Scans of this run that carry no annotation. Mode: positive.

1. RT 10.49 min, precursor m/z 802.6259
productMz = [802.623, 740.617, 715.552, 685.542, 681.543, 619.468, 605.549, 417.298, 367.322, 341.305, 339.290, 313.274, 184.073, 146.982, 140.068, 95.086, 86.097, 81.070];
abundance = [57, 11, 26, 8, 100, 8, 18, 27, 8, 18, 14, 9, 29, 5, 73, 5, 6, 5];

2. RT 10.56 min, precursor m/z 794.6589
productMz = [794.653, 736.608, 605.546, 530.404, 516.389, 512.394, 498.378, 468.406, 454.391, 252.144, 236.150, 216.123, 184.074, 125.000, 118.086, 104.107, 100.076, 86.097];
abundance = [100, 3, 3, 15, 29, 11, 19, 3, 4, 74, 7, 3, 41, 2, 24, 2, 4, 4];

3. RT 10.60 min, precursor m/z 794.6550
productMz = [794.652, 530.405, 516.390, 512.393, 498.379, 468.404, 454.390, 436.378, 252.144, 236.150, 216.123, 184.074, 178.108, 160.097, 118.086, 100.076, 86.097, 81.070];
abundance = [100, 17, 31, 13, 19, 2, 4, 2, 66, 7, 3, 23, 2, 3, 20, 3, 2, 2];

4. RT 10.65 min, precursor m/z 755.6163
productMz = [755.608, 517.392, 516.392, 499.384, 498.379, 491.379, 490.375, 473.365, 472.365, 455.392, 253.147, 252.144, 236.149, 118.086, 104.107, 100.076, 95.086, 91.903];
abundance = [100, 10, 5, 6, 3, 8, 5, 6, 4, 2, 8, 32, 2, 10, 1, 2, 2, 1];

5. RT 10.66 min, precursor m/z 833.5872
productMz = [833.594, 815.586, 789.565, 761.574, 692.821, 563.395, 563.308, 547.906, 537.288, 471.520, 298.286, 184.074, 140.970, 129.052, 95.086, 91.905, 81.070];
abundance = [100, 17, 15, 2, 2, 2, 3, 2, 4, 1, 2, 10, 1, 1, 2, 2, 2];

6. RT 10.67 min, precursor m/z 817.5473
productMz = [817.558, 799.552, 775.508, 773.539, 771.554, 733.488, 696.558, 649.432, 601.712, 549.282, 435.214, 382.691, 140.068, 103.980];
abundance = [100, 16, 2, 11, 2, 2, 6, 3, 2, 4, 3, 2, 5, 2];

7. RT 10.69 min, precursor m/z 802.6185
productMz = [802.619, 740.620, 715.554, 699.549, 685.538, 681.543, 619.476, 605.547, 417.297, 399.288, 377.306, 341.305, 339.290, 311.258, 140.068, 95.085, 86.097, 81.070];
abundance = [62, 9, 30, 5, 7, 100, 4, 10, 22, 5, 7, 8, 6, 3, 61, 4, 4, 4];

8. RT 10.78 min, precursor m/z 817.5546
productMz = [817.559, 799.551, 789.565, 773.534, 771.552, 755.628, 745.530, 733.984, 730.565, 696.567, 549.288, 538.254, 523.267, 461.232, 449.232, 435.220, 423.258, 140.068];
abundance = [100, 14, 1, 12, 2, 2, 2, 1, 2, 8, 3, 2, 3, 2, 2, 2, 1, 6];

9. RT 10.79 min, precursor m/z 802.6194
productMz = [802.620, 740.611, 728.609, 715.557, 699.556, 685.535, 681.544, 619.475, 417.298, 399.286, 377.306, 369.341, 290.009, 140.068, 122.058, 95.086, 91.905, 81.070];
abundance = [66, 11, 3, 28, 4, 8, 100, 2, 25, 3, 5, 2, 2, 68, 3, 3, 4, 3];

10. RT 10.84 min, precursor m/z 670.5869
productMz = [670.593, 627.531, 460.365, 446.387, 442.354, 432.371, 428.338, 406.861, 374.290, 360.028, 236.149, 231.884, 162.113, 144.102, 115.087, 91.903, 87.044, 85.101];
abundance = [100, 2, 7, 89, 7, 4, 4, 2, 2, 2, 32, 2, 6, 12, 3, 3, 2, 5];

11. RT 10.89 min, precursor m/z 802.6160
productMz = [802.620, 740.620, 715.560, 685.540, 681.543, 663.353, 653.549, 488.561, 417.297, 399.290, 378.696, 377.307, 276.700, 252.822, 164.859, 140.068, 104.107, 89.115];
abundance = [75, 9, 30, 10, 100, 3, 5, 4, 28, 4, 3, 7, 3, 3, 3, 72, 4, 3];

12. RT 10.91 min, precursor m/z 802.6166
productMz = [802.618, 740.610, 715.557, 709.172, 699.560, 685.538, 681.543, 618.610, 516.349, 436.380, 417.299, 377.307, 236.152, 140.068, 114.089, 104.107, 98.097];
abundance = [76, 13, 36, 4, 4, 10, 100, 3, 3, 3, 30, 6, 4, 63, 3, 4, 3];

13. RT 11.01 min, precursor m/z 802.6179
productMz = [802.620, 758.629, 745.097, 740.618, 715.564, 685.535, 681.544, 681.428, 619.474, 436.379, 417.298, 399.289, 377.306, 295.204, 140.068, 110.020, 95.086, 91.903];
abundance = [68, 4, 3, 12, 34, 5, 100, 5, 3, 3, 28, 3, 7, 3, 73, 3, 3, 5];

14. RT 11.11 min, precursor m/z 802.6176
productMz = [802.620, 740.617, 715.564, 699.550, 694.892, 685.542, 681.543, 677.285, 423.727, 417.298, 398.964, 377.307, 339.240, 140.068, 122.058, 114.089, 93.115, 81.070];
abundance = [74, 10, 33, 6, 4, 6, 100, 3, 3, 26, 2, 5, 3, 67, 3, 3, 3, 3];

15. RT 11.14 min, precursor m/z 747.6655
productMz = [747.662, 673.557, 660.527, 465.404, 461.403, 460.400, 406.332, 362.344, 360.329, 291.269, 123.117, 121.102, 116.071, 109.101, 97.101, 95.086, 93.070, 81.070];
abundance = [100, 3, 11, 5, 11, 8, 41, 2, 1, 2, 2, 2, 19, 3, 1, 4, 2, 4];

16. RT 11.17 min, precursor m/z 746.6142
productMz = [746.623, 672.551, 659.522, 460.400, 459.390, 458.388, 403.285, 391.283, 389.267, 236.150, 189.092, 184.074, 162.113, 144.102, 113.060, 91.905, 85.102, 85.029];
abundance = [100, 14, 64, 86, 4, 2, 2, 2, 2, 2, 1, 3, 4, 6, 3, 3, 1, 2];

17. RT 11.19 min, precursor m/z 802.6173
productMz = [802.620, 744.619, 740.615, 724.845, 721.637, 715.559, 699.566, 685.534, 681.543, 622.614, 458.383, 428.978, 418.353, 417.296, 140.068, 104.107, 76.089];
abundance = [59, 4, 8, 3, 3, 27, 4, 6, 100, 5, 6, 3, 3, 26, 59, 3, 3];

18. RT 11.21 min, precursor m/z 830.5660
productMz = [830.570, 675.560, 552.273, 551.265, 537.250, 533.269, 523.234, 495.238, 481.224, 479.245, 451.252, 437.234, 385.141, 382.940, 241.893, 146.909, 100.907];
abundance = [100, 2, 70, 10, 4, 2, 28, 2, 6, 50, 4, 10, 2, 2, 2, 2, 2];

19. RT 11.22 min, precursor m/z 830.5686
productMz = [830.569, 774.908, 552.273, 551.264, 537.248, 523.235, 495.241, 481.222, 479.313, 479.245, 437.234, 436.226, 171.036, 119.957, 91.905, 81.070];
abundance = [100, 2, 67, 6, 3, 28, 6, 5, 2, 47, 8, 2, 1, 1, 3, 1];

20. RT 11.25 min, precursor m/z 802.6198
productMz = [802.621, 744.608, 743.549, 740.616, 728.606, 715.555, 699.557, 685.539, 681.543, 653.546, 622.613, 489.029, 458.382, 417.298, 399.290, 377.307, 140.068, 104.107];
abundance = [79, 3, 5, 14, 3, 30, 7, 9, 100, 5, 6, 3, 4, 28, 4, 9, 76, 3];

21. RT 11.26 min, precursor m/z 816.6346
productMz = [816.632, 754.640, 729.572, 695.560, 615.601, 588.875, 493.894, 433.036, 431.313, 417.298, 273.738, 146.080, 140.068, 105.988];
abundance = [74, 7, 25, 100, 6, 5, 6, 5, 14, 16, 6, 7, 60, 5];

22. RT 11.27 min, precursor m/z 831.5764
productMz = [831.575, 813.562, 787.558, 553.279, 552.273, 525.289, 524.236, 523.233, 510.262, 496.242, 495.241, 481.225, 480.248, 479.244, 451.249, 438.238, 437.234, 91.903];
abundance = [74, 3, 2, 47, 100, 2, 10, 15, 4, 2, 4, 4, 16, 23, 2, 2, 7, 2];

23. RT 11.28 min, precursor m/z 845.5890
productMz = [845.594, 567.296, 566.289, 532.780, 494.268, 493.264, 479.242, 476.260, 449.271, 423.048, 421.240, 283.983, 124.167, 119.068, 103.940, 96.872];
abundance = [79, 100, 22, 3, 10, 5, 8, 4, 7, 3, 13, 3, 2, 2, 3, 3];

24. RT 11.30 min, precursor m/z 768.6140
productMz = [768.614, 710.589, 694.572, 681.542, 681.430, 530.410, 504.405, 503.406, 502.397, 490.370, 472.357, 252.144, 238.153, 237.153, 236.150, 144.102, 118.086, 91.904];
abundance = [100, 3, 20, 56, 3, 3, 3, 3, 6, 3, 4, 13, 5, 9, 19, 5, 5, 3];

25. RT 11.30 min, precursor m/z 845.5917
productMz = [845.592, 567.297, 566.290, 551.268, 507.275, 494.267, 493.260, 479.243, 449.268, 421.238, 357.333, 205.261, 147.874, 143.940, 123.054];
abundance = [86, 100, 24, 3, 4, 10, 10, 5, 6, 17, 2, 2, 2, 2, 2];

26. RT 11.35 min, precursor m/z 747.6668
productMz = [747.663, 673.557, 660.524, 465.405, 461.404, 460.401, 406.332, 362.345, 360.330, 291.271, 135.117, 121.102, 116.071, 109.101, 97.102, 95.086, 93.070, 81.070];
abundance = [100, 4, 15, 6, 11, 10, 43, 2, 2, 2, 1, 2, 18, 3, 2, 4, 1, 4];

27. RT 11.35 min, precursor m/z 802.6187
productMz = [802.622, 743.555, 740.620, 728.614, 715.562, 685.535, 681.544, 647.521, 458.384, 417.297, 377.306, 348.844, 276.874, 265.329, 140.068, 113.060, 104.107];
abundance = [66, 5, 15, 5, 28, 10, 100, 3, 5, 26, 8, 3, 3, 3, 66, 3, 3];

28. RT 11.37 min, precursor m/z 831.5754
productMz = [831.576, 813.568, 787.552, 553.279, 552.273, 537.250, 524.236, 523.234, 510.263, 496.243, 495.237, 481.223, 480.248, 479.244, 451.249, 438.237, 437.234, 91.904];
abundance = [100, 8, 5, 47, 92, 2, 9, 16, 6, 2, 3, 3, 14, 27, 2, 3, 7, 2];

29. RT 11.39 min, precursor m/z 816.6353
productMz = [816.647, 754.634, 729.575, 699.551, 695.559, 603.054, 590.341, 431.314, 417.298, 227.860, 195.787, 140.068];
abundance = [79, 12, 31, 9, 100, 6, 6, 13, 17, 5, 6, 59];

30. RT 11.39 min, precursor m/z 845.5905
productMz = [845.593, 567.297, 566.289, 538.258, 532.068, 507.269, 494.267, 493.260, 479.242, 463.119, 435.256, 421.239, 407.222, 309.340, 285.067, 134.947, 91.906];
abundance = [83, 100, 19, 2, 2, 2, 9, 6, 5, 2, 2, 11, 2, 2, 2, 2, 2];

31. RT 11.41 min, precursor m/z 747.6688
productMz = [747.664, 673.561, 660.526, 659.524, 465.405, 461.403, 460.401, 406.332, 360.325, 291.268, 123.117, 121.101, 116.071, 113.060, 109.101, 97.101, 95.086, 81.070];
abundance = [100, 4, 18, 3, 6, 12, 9, 47, 2, 3, 2, 2, 18, 2, 2, 2, 5, 5];

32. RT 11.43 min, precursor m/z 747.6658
productMz = [747.664, 679.482, 673.557, 660.526, 659.521, 465.406, 461.404, 460.400, 406.332, 360.326, 291.270, 121.101, 116.071, 109.101, 97.101, 95.086, 81.070, 79.054];
abundance = [100, 1, 4, 20, 2, 6, 10, 8, 39, 3, 3, 2, 18, 2, 2, 4, 4, 1];

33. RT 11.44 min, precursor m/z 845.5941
productMz = [845.593, 709.594, 689.084, 583.292, 567.297, 566.288, 538.256, 494.270, 493.260, 479.242, 476.254, 421.240, 407.221, 253.166, 150.062, 112.882];
abundance = [87, 4, 2, 1, 100, 24, 1, 10, 7, 7, 3, 11, 3, 1, 1, 1];

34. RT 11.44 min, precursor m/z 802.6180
productMz = [802.621, 740.616, 728.610, 715.571, 685.541, 681.543, 645.893, 560.100, 432.321, 417.298, 399.291, 377.307, 272.795, 140.068, 104.107, 97.101, 91.903, 86.994];
abundance = [72, 9, 5, 39, 5, 100, 4, 3, 4, 27, 3, 5, 4, 72, 3, 3, 5, 3];

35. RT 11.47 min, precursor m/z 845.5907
productMz = [845.593, 709.598, 567.297, 566.289, 507.275, 494.268, 493.261, 479.245, 476.253, 449.271, 438.656, 421.239, 407.224, 333.738, 223.083];
abundance = [84, 4, 100, 23, 4, 12, 6, 6, 2, 4, 2, 13, 3, 1, 1];

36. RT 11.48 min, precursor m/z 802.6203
productMz = [802.622, 744.612, 740.614, 728.618, 715.565, 699.552, 685.537, 681.544, 591.269, 417.299, 400.244, 399.291, 377.305, 234.262, 231.849, 140.068, 104.107, 91.905];
abundance = [85, 4, 13, 7, 43, 4, 13, 100, 4, 32, 4, 4, 10, 3, 4, 87, 4, 7];

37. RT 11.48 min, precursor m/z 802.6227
productMz = [802.624, 744.613, 740.615, 715.566, 699.554, 685.541, 681.544, 458.386, 417.298, 377.306, 142.878, 140.068, 119.040, 91.904, 86.088, 81.069];
abundance = [82, 6, 12, 42, 8, 8, 100, 5, 31, 7, 3, 78, 3, 5, 3, 3];

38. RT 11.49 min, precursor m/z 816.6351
productMz = [816.644, 754.638, 729.574, 699.547, 695.559, 537.711, 431.311, 417.297, 330.869, 248.805, 242.915, 242.042, 148.005, 140.068, 91.904, 83.888, 81.070];
abundance = [100, 9, 30, 11, 94, 6, 12, 13, 7, 6, 6, 7, 6, 71, 12, 6, 9];

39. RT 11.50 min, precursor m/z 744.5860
productMz = [678.475, 672.555, 659.522, 658.519, 460.400, 459.390, 405.298, 389.266, 292.018, 289.010, 249.299, 195.003, 184.073, 162.113, 144.102, 113.060, 91.903, 85.029];
abundance = [3, 18, 100, 2, 87, 6, 3, 4, 2, 2, 2, 2, 2, 4, 7, 6, 3, 3];

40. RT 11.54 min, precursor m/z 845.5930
productMz = [845.592, 567.297, 566.289, 538.255, 520.466, 507.270, 494.266, 493.260, 479.241, 465.227, 449.272, 421.238, 407.225, 330.978, 198.879, 91.903];
abundance = [85, 100, 22, 2, 1, 3, 10, 7, 5, 2, 3, 12, 2, 1, 1, 1];

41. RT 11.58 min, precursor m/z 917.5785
productMz = [917.566, 639.282, 638.272, 621.270, 607.255, 579.261, 575.231, 565.244, 561.251, 547.235, 537.245, 533.219, 531.238, 529.223, 519.240, 518.234, 501.229, 91.906];
abundance = [20, 100, 13, 8, 91, 68, 24, 9, 5, 75, 4, 4, 12, 4, 8, 5, 11, 6];

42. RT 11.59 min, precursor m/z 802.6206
productMz = [802.624, 743.542, 740.615, 728.605, 715.572, 685.540, 681.543, 459.433, 417.298, 399.285, 377.306, 178.882, 146.982, 140.068, 104.107, 91.907, 91.902, 90.011];
abundance = [99, 9, 12, 11, 47, 9, 100, 5, 32, 7, 7, 5, 6, 69, 7, 10, 9, 6];

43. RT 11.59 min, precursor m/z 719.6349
productMz = [719.632, 645.528, 632.492, 437.374, 378.301, 350.269, 334.310, 332.296, 263.237, 121.101, 116.071, 115.087, 109.101, 97.102, 95.086, 88.076, 83.086, 81.070];
abundance = [100, 3, 10, 5, 40, 10, 2, 2, 2, 1, 22, 2, 3, 2, 6, 2, 2, 6];

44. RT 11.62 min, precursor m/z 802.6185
productMz = [802.625, 796.702, 744.625, 740.616, 728.611, 715.568, 685.541, 681.543, 653.990, 552.514, 487.695, 417.298, 209.188, 140.068, 113.060];
abundance = [79, 5, 6, 17, 6, 41, 7, 100, 5, 5, 5, 26, 5, 68, 5];

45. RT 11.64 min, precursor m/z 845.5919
productMz = [845.593, 636.884, 567.297, 566.290, 538.263, 507.275, 494.268, 493.259, 479.245, 449.270, 435.256, 421.238, 407.225, 91.903];
abundance = [85, 1, 100, 24, 1, 2, 8, 9, 6, 4, 2, 15, 2, 2];

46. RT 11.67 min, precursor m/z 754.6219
productMz = [754.622, 696.579, 680.561, 667.525, 545.589, 533.429, 516.386, 498.377, 490.373, 472.365, 428.370, 252.144, 236.150, 184.233, 144.102, 118.086, 104.107, 100.076];
abundance = [100, 20, 10, 33, 3, 3, 19, 8, 15, 18, 3, 54, 21, 3, 5, 18, 3, 3];

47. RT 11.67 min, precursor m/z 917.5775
productMz = [917.566, 639.282, 638.276, 623.253, 621.271, 607.255, 589.243, 579.260, 575.230, 565.247, 561.251, 557.222, 547.234, 545.256, 531.239, 519.238, 501.229, 489.227];
abundance = [5, 27, 5, 3, 16, 100, 4, 27, 16, 3, 8, 3, 61, 4, 12, 9, 12, 6];

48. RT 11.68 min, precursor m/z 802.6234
productMz = [802.626, 744.604, 743.536, 740.619, 728.614, 715.566, 681.545, 442.663, 417.296, 377.303, 289.327, 258.004, 174.131, 140.068, 124.842, 91.905];
abundance = [76, 9, 8, 14, 8, 42, 100, 6, 26, 7, 6, 5, 6, 73, 5, 10];

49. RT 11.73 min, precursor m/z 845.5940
productMz = [845.593, 702.129, 619.529, 567.297, 566.287, 510.672, 507.273, 494.268, 493.259, 479.245, 449.270, 421.239, 352.382, 345.055, 184.940, 91.906];
abundance = [81, 2, 1, 100, 23, 2, 2, 11, 7, 7, 4, 10, 1, 1, 1, 2];

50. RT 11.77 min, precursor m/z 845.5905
productMz = [845.593, 598.697, 567.297, 566.290, 507.281, 494.269, 493.259, 479.248, 449.272, 421.238, 407.228, 283.869, 250.062, 122.993, 91.906];
abundance = [85, 2, 100, 22, 3, 12, 9, 8, 4, 13, 2, 2, 2, 2, 2];

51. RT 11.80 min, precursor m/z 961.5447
productMz = [915.536, 893.558, 726.653, 619.230, 615.259, 605.214, 561.224, 560.211, 539.242, 538.230, 204.170, 158.159, 127.138, 126.866, 91.904, 83.039];
abundance = [5, 20, 2, 4, 5, 3, 15, 2, 100, 2, 2, 1, 1, 1, 3, 2];

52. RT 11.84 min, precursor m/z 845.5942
productMz = [845.594, 795.692, 740.441, 567.297, 566.288, 507.281, 494.266, 493.260, 479.248, 449.269, 421.238, 407.221, 135.118, 134.944, 91.907, 91.902];
abundance = [84, 2, 2, 100, 21, 3, 11, 8, 6, 4, 13, 2, 2, 2, 2, 3];

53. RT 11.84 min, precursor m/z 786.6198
productMz = [786.622, 718.556, 712.586, 699.554, 430.329, 417.299, 395.315, 236.150, 200.175, 163.927, 144.102, 113.060, 91.905, 85.029];
abundance = [77, 2, 17, 100, 2, 12, 2, 7, 2, 2, 2, 9, 4, 6];

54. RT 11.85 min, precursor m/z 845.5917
productMz = [845.593, 747.413, 567.297, 566.289, 494.269, 493.258, 479.243, 421.239, 326.400, 274.224, 179.201, 122.135, 94.070, 91.906];
abundance = [82, 2, 100, 21, 10, 8, 6, 12, 2, 2, 2, 2, 1, 4];

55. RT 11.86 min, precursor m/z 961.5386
productMz = [915.534, 893.554, 619.226, 615.259, 561.224, 546.318, 541.233, 539.242, 510.204, 424.887, 308.066, 230.759, 85.016, 75.916];
abundance = [5, 14, 5, 6, 19, 2, 2, 100, 4, 2, 1, 2, 1, 1];

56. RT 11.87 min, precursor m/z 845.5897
productMz = [845.594, 756.803, 567.297, 566.289, 538.257, 516.424, 507.275, 494.270, 493.264, 479.245, 449.274, 421.239, 230.768, 141.084, 91.904];
abundance = [88, 2, 100, 23, 2, 2, 3, 13, 9, 6, 4, 15, 2, 2, 3];

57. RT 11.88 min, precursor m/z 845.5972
productMz = [845.594, 770.091, 752.309, 709.593, 567.297, 566.288, 546.548, 509.666, 507.274, 494.266, 493.261, 479.244, 476.256, 449.271, 437.427, 423.224, 421.238, 389.755];
abundance = [93, 2, 2, 2, 100, 21, 2, 2, 2, 11, 8, 6, 3, 3, 2, 2, 14, 2];

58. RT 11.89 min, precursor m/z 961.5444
productMz = [915.529, 893.559, 619.229, 615.257, 614.252, 605.204, 590.223, 561.224, 560.216, 539.242, 536.193, 522.760, 469.379, 348.985, 258.278, 91.907];
abundance = [5, 15, 4, 5, 2, 2, 2, 14, 3, 100, 2, 2, 2, 2, 2, 2];

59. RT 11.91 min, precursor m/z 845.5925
productMz = [845.593, 788.778, 567.297, 566.289, 507.273, 494.267, 493.261, 479.245, 449.271, 444.878, 427.223, 421.239, 353.923, 275.704, 260.317, 225.097, 156.944, 91.907];
abundance = [81, 2, 100, 21, 3, 10, 6, 4, 3, 2, 2, 14, 2, 2, 2, 2, 1, 2];

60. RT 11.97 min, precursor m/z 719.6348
productMz = [719.632, 645.525, 632.492, 437.374, 378.301, 350.269, 332.295, 263.237, 123.117, 121.101, 116.071, 115.086, 109.101, 97.101, 95.086, 88.076, 83.086, 81.070];
abundance = [100, 2, 9, 5, 38, 12, 1, 2, 2, 1, 22, 2, 3, 2, 6, 2, 2, 5];

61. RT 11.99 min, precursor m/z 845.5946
productMz = [845.593, 567.297, 566.289, 507.274, 494.266, 493.259, 479.244, 476.263, 449.268, 421.239, 346.427, 213.978, 129.924, 128.862, 91.905];
abundance = [88, 100, 20, 2, 8, 7, 6, 3, 3, 10, 2, 1, 1, 1, 2];

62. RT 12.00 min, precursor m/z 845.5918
productMz = [845.592, 567.297, 566.290, 507.276, 494.269, 493.263, 479.244, 476.256, 449.270, 421.239, 407.222, 285.258, 273.082, 103.982, 91.905, 89.078];
abundance = [82, 100, 22, 2, 8, 6, 6, 1, 3, 13, 2, 1, 1, 1, 2, 1];

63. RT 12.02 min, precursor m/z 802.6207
productMz = [802.629, 740.618, 734.469, 728.608, 715.577, 685.535, 681.542, 653.555, 417.299, 399.286, 377.304, 313.272, 140.068, 117.965, 114.089, 113.060, 97.993, 86.097];
abundance = [90, 16, 6, 7, 63, 6, 100, 5, 24, 5, 8, 5, 65, 4, 4, 4, 4, 5];

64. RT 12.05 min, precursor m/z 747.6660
productMz = [747.663, 679.492, 673.566, 660.527, 465.403, 461.403, 460.401, 406.332, 362.345, 360.329, 291.270, 121.102, 116.071, 109.101, 97.101, 95.086, 91.904, 81.070];
abundance = [100, 2, 3, 13, 5, 9, 7, 46, 2, 2, 3, 2, 16, 4, 2, 5, 2, 5];

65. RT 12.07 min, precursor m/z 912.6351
productMz = [912.632, 902.117, 853.623, 716.173, 634.347, 575.326, 574.318, 560.298, 502.294, 491.242, 419.832, 400.983, 275.838, 230.059];
abundance = [97, 7, 39, 6, 25, 100, 82, 17, 7, 12, 6, 6, 5, 5];

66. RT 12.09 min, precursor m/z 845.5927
productMz = [845.593, 827.589, 801.558, 567.297, 566.290, 549.284, 538.257, 523.272, 521.295, 507.278, 494.271, 493.260, 479.247, 449.274, 421.238, 407.225, 267.930, 91.906];
abundance = [100, 2, 2, 86, 17, 4, 2, 2, 2, 3, 8, 9, 6, 3, 11, 2, 1, 2];

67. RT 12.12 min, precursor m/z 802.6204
productMz = [802.629, 740.615, 734.583, 728.610, 715.577, 685.537, 681.543, 647.521, 619.472, 417.300, 399.286, 145.021, 140.068, 118.059, 91.906];
abundance = [99, 15, 10, 10, 65, 8, 100, 9, 7, 21, 7, 4, 59, 4, 8];

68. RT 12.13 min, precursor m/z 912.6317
productMz = [912.633, 853.632, 843.577, 664.657, 634.341, 578.473, 575.327, 574.319, 560.302, 491.244, 244.167, 197.081, 195.836, 141.122, 93.070, 91.907];
abundance = [100, 27, 8, 7, 23, 6, 83, 67, 12, 10, 5, 7, 5, 5, 5, 7];

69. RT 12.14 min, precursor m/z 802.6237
productMz = [802.628, 740.619, 734.582, 728.615, 715.579, 685.535, 681.545, 619.473, 596.440, 445.436, 417.296, 377.305, 140.068, 121.995, 113.060];
abundance = [95, 11, 9, 14, 59, 8, 100, 6, 7, 6, 27, 6, 72, 5, 6];

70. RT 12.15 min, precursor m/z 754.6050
productMz = [754.609, 696.577, 680.561, 667.528, 516.386, 502.401, 498.382, 490.374, 484.396, 472.364, 428.374, 297.121, 252.145, 236.150, 118.086, 104.107, 95.086, 91.906];
abundance = [72, 19, 31, 100, 11, 4, 5, 12, 3, 8, 3, 3, 28, 16, 10, 4, 3, 4];

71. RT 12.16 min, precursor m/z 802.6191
productMz = [802.626, 728.617, 715.574, 714.574, 685.539, 681.544, 647.518, 645.739, 595.903, 573.695, 458.385, 421.819, 417.297, 353.105, 332.275, 163.047, 140.068, 104.107];
abundance = [84, 8, 59, 6, 7, 100, 9, 5, 5, 5, 7, 6, 24, 6, 5, 5, 71, 5];

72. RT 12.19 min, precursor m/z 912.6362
productMz = [912.633, 853.618, 700.686, 679.777, 634.340, 575.325, 574.317, 560.303, 491.243, 411.180, 356.727, 129.015];
abundance = [98, 25, 7, 7, 25, 100, 84, 12, 13, 6, 6, 6];

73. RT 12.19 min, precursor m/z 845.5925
productMz = [845.593, 827.584, 801.561, 773.577, 567.297, 566.290, 549.286, 523.272, 507.278, 494.267, 493.260, 479.243, 465.228, 449.270, 421.239, 407.223, 91.907, 91.902];
abundance = [100, 6, 6, 1, 73, 18, 2, 2, 3, 6, 6, 5, 1, 3, 9, 1, 1, 1];

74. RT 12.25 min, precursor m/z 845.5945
productMz = [845.594, 840.747, 827.581, 801.564, 567.297, 566.290, 551.308, 507.277, 494.268, 493.257, 479.242, 477.263, 476.259, 465.233, 463.252, 449.274, 421.239, 91.904];
abundance = [100, 1, 8, 4, 72, 15, 2, 3, 5, 5, 5, 1, 2, 1, 1, 3, 11, 2];

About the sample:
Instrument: Q Exactive
Sample: run type: blank
Project: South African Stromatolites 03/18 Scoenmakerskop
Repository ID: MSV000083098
